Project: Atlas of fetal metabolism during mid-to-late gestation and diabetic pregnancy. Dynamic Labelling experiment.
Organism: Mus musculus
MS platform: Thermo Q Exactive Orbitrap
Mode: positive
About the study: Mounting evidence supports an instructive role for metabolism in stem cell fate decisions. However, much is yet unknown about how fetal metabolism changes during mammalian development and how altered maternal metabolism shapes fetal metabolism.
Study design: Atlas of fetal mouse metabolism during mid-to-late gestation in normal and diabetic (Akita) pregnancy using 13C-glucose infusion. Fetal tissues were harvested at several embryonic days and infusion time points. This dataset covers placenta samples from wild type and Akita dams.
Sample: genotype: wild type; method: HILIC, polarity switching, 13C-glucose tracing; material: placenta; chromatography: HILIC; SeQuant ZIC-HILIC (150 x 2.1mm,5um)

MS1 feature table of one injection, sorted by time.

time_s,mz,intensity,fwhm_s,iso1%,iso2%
497,710.0719,1.9e4,20,-,-
497,810.6864,1.8e4,33,-,-
497,743.1287,1.8e4,36,-,-
497,230.1857,1.6e4,16,-,-
497,420.1608,1.4e4,16,-,-
497,262.1383,1.4e4,20,-,-
497,891.5530,1.4e4,16,-,-
497,976.1637,1.3e4,20,-,-
497,587.0627,1.3e4,13,-,-
497,732.7918,1.2e4,53,-,-
497,976.4984,1.1e4,26,-,-
497,357.0538,1.0e4,20,-,-
497,810.8669,1.0e4,43,-,-
497,349.0724,1.0e4,23,-,-
497,891.3544,9.8e3,30,-,-
497,976.6088,9.4e3,26,-,-
497,212.0605,9.3e3,23,-,-
497,247.0930,9.0e3,26,-,-
497,215.1019,7.4e3,117,-,-
497,235.1641,7.2e3,30,-,-
497,137.0648,7.0e3,169,-,-
497,384.2195,6.2e3,13,-,-
497,234.1842,5.8e3,575,-,-
497,137.1321,5.4e3,23,-,-
501,349.0529,5.5e4,20,-,-
501,798.9531,4.2e4,43,-,-
501,799.0450,3.6e4,40,-,-
501,253.0074,2.8e4,26,-,-
501,124.9373,2.5e4,53,-,-
501,732.5418,2.5e4,40,-,-
501,878.7492,2.5e4,16,-,-
501,732.2914,2.4e4,46,93,-
501,112.1160,2.2e4,143,-,-
501,422.2225,2.0e4,16,-,-
501,878.9496,1.9e4,23,-,-
501,810.7765,1.4e4,46,-,-
501,371.0343,1.3e4,16,-,-
501,742.9625,1.2e4,20,-,-
501,212.1110,1.2e4,30,-,-
501,976.0521,1.1e4,36,137,-
